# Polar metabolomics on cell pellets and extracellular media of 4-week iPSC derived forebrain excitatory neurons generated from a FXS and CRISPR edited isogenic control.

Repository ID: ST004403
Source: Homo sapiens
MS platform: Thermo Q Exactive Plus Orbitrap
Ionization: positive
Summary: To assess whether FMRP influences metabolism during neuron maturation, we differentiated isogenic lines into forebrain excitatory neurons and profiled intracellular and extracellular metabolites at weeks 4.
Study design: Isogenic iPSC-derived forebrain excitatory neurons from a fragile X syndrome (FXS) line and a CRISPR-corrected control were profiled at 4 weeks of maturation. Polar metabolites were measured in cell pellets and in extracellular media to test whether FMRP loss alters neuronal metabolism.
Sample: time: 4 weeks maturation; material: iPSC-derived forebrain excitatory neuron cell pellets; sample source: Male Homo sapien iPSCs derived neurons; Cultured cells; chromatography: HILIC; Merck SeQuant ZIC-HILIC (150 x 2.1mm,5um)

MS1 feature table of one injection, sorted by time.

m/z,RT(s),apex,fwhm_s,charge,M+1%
131.118,200,8.2e5,41,-,-
153.077,200,1.4e5,20,-,-
246.157,200,1.3e5,43,-,-
343.307,200,6.4e4,64,-,-
208.170,200,5.7e4,10,-,-
174.149,200,4.8e4,16,-,-
112.076,202,2.2e5,34,-,-
263.096,202,1.3e5,24,-,-
247.167,202,6.6e4,20,-,-
206.067,202,5.5e4,20,-,-
153.091,202,5.3e4,14,-,-
286.311,202,5.1e4,31,-,-
148.097,203,6.2e5,24,-,-
244.154,203,4.1e5,47,-,-
120.102,203,3.0e5,109,-,-
228.269,203,1.7e5,20,-,-
180.113,203,1.2e5,90,-,-
132.066,203,6.2e4,37,-,-
162.076,203,5.1e4,7,-,-
531.408,203,5.0e4,9,-,-
140.038,203,4.1e4,16,-,-
188.093,204,1.6e5,123,-,-
263.139,204,7.7e4,26,-,-
215.103,204,5.9e4,36,-,-
309.227,204,5.0e4,13,-,-
85.029,206,2.2e5,17,-,-
439.328,206,1.6e5,26,-,-
197.103,206,1.1e5,30,-,-
168.946,206,7.6e4,39,-,-
261.110,206,6.1e4,7,-,-
286.958,206,5.6e4,13,-,-
196.097,206,4.7e4,14,-,-
128.954,207,8.2e5,71,-,-
144.928,207,3.0e5,73,-,-
709.514,207,6.4e4,26,-,-
268.212,207,6.0e4,31,-,-
169.109,207,5.7e4,49,-,-
560.471,207,5.3e4,16,-,-
254.160,207,5.2e4,29,-,-
127.056,209,1.5e5,56,-,-
194.139,209,6.5e4,26,-,-
265.154,209,6.3e4,13,-,-
147.077,209,5.1e4,16,-,-
149.096,209,4.1e4,14,-,-
121.040,210,5.8e5,29,-,-
139.050,210,4.3e5,31,-,-
85.029,210,2.7e5,10,-,-
356.156,210,9.1e4,46,-,-
245.158,210,7.6e4,37,-,-
184.133,210,6.2e4,21,-,-
234.918,210,5.9e4,27,-,-
339.264,210,5.4e4,10,-,-
200.165,210,4.7e4,16,-,-
850.783,210,4.3e4,9,-,-
248.175,212,1.5e5,46,-,-
320.295,212,1.3e5,27,-,-
113.060,212,8.0e4,19,-,-
232.180,212,5.0e4,10,-,-
294.254,213,1.2e5,23,-,-
134.081,214,2.3e5,23,-,-
272.078,214,1.3e5,37,-,-
134.060,216,4.7e5,7,-,-
252.109,216,1.6e5,29,-,-
170.073,216,1.1e5,17,-,-
206.093,216,6.9e4,9,-,-
270.315,216,6.3e4,16,-,-
183.088,216,5.2e4,29,-,-
269.211,216,5.2e4,29,-,-
168.102,216,5.0e4,14,-,-
170.096,217,8.8e4,97,-,-
196.078,217,7.9e4,19,-,-
93.045,217,7.2e4,29,-,-
198.128,217,7.0e4,84,-,-
680.480,217,4.8e4,6,-,-
160.902,217,4.5e4,14,-,-
136.087,219,6.6e5,34,-,-
101.116,219,9.1e4,127,-,-
191.029,219,6.3e4,29,-,-
273.070,219,6.1e4,21,-,-
194.104,219,5.6e4,10,-,-
204.088,219,4.8e4,17,-,-
191.129,219,4.7e4,11,-,-
81.070,220,5.7e4,51,-,-
162.076,220,4.6e4,17,-,-
140.071,222,7.2e4,80,-,-
111.092,223,1.1e6,84,-,-
271.075,223,9.2e5,37,-,-
124.076,223,1.7e5,24,-,-
171.078,223,6.9e4,16,-,-
848.768,223,5.9e4,21,-,-
167.154,223,5.7e4,16,-,-
211.144,223,5.6e4,23,-,-
166.123,223,5.3e4,9,-,-
192.113,223,4.8e4,13,-,-
116.127,223,4.7e4,21,-,-
210.149,223,4.3e4,10,-,-
261.110,224,1.5e5,7,-,-
208.133,224,1.1e5,53,-,-
398.232,224,7.3e4,76,-,-
106.066,224,7.0e4,24,-,-
286.958,224,6.7e4,17,-,-
187.144,224,4.9e4,33,-,-
127.123,224,4.5e4,19,-,-
74.061,226,8.3e5,9,-,-
118.123,226,1.3e5,71,-,-
232.135,226,9.0e4,24,-,-
128.144,226,8.0e4,76,-,-
224.128,226,7.6e4,36,-,-
550.628,226,7.2e4,73,-,-
165.102,226,6.7e4,54,-,-
181.097,226,6.7e4,39,-,-
154.061,226,6.3e4,64,-,-
560.470,226,6.3e4,10,-,-
156.991,226,6.3e4,30,-,-
876.799,226,6.1e4,11,-,-
151.061,226,5.6e4,39,-,-
122.072,227,1.1e6,90,-,-
118.087,227,1.0e6,96,-,-
90.092,227,8.3e5,13,-,-
140.082,227,7.9e5,178,-,-
217.118,227,2.4e5,54,-,-
141.102,227,1.2e5,138,-,-
209.103,227,9.6e4,56,-,-
154.123,227,7.8e4,91,-,-
222.124,227,6.9e4,9,-,-
208.119,227,4.8e4,27,-,-
232.040,227,4.7e4,13,-,-
166.975,227,4.5e4,14,-,-
127.087,229,5.3e5,96,-,-
189.114,229,1.1e5,124,-,-
73.085,229,1.0e5,124,-,-
150.119,229,8.4e4,13,-,-
232.177,229,6.3e4,17,-,-
151.058,230,1.6e5,21,-,-
105.070,230,5.7e4,31,-,-
133.076,232,6.5e4,21,-,-
143.154,233,3.3e5,30,-,-
85.029,233,2.9e5,7,-,-
232.164,233,2.4e5,41,-,-
233.152,233,2.1e5,30,-,-
232.170,233,1.2e5,47,-,-
112.095,233,1.2e5,59,-,-
144.077,233,1.1e5,73,-,-
153.066,233,9.8e4,117,-,-
245.150,233,7.0e4,20,-,-
234.918,233,6.5e4,19,-,-
104.037,233,5.5e4,21,-,-
208.002,233,5.4e4,11,-,-
232.166,234,2.8e5,40,-,-
232.190,234,5.5e4,13,-,-
326.280,234,5.4e4,17,-,-
276.196,236,8.0e5,178,-,-
153.102,236,1.2e5,101,-,-
204.124,236,9.1e4,91,-,-
141.085,236,7.7e4,74,-,-
212.033,236,7.0e4,74,-,-
574.242,236,6.8e4,19,-,-
284.961,236,6.0e4,44,-,-
210.113,236,5.8e4,29,-,-
209.154,236,5.2e4,29,-,-
100.113,237,1.1e6,118,-,-
150.103,237,2.4e5,90,-,-
173.081,237,1.4e5,49,-,-
130.050,237,1.1e5,76,-,-
123.075,237,1.1e5,73,-,-
124.040,237,8.1e4,101,-,-
234.185,237,7.3e4,27,-,-
184.133,237,7.0e4,21,-,-
709.514,237,6.2e4,41,-,-
113.083,237,5.9e4,47,-,-
204.088,237,5.3e4,13,-,-
172.043,237,4.9e4,16,-,-
156.042,237,4.9e4,17,-,-
97.065,237,4.7e4,29,-,-
85.029,240,2.6e5,9,-,-
232.119,240,1.1e5,80,-,-
269.100,240,7.4e4,26,-,-
260.258,240,5.8e4,13,-,-
129.055,240,5.6e4,11,-,-
167.118,240,5.4e4,26,-,-
302.196,240,5.4e4,21,-,-
74.061,242,8.3e5,20,-,-
85.040,242,1.5e5,136,-,-
236.165,242,6.5e4,43,-,-
158.093,242,5.0e4,11,-,-
130.061,242,4.6e4,16,-,-
172.153,243,4.0e5,181,-,-
100.051,243,3.6e5,162,-,-
187.116,243,5.3e4,24,-,-
531.408,243,4.6e4,11,-,-
118.087,244,1.0e6,10,-,-
416.373,244,1.5e5,90,-,-
230.139,244,7.0e4,33,-,-
122.072,246,1.1e6,24,-,-
136.087,246,6.3e5,46,-,-
99.056,246,6.3e5,51,-,-
88.022,246,2.6e5,33,-,-
286.310,246,6.0e4,41,-,-
246.114,246,5.8e4,11,-,-
78.956,246,4.9e4,11,-,-
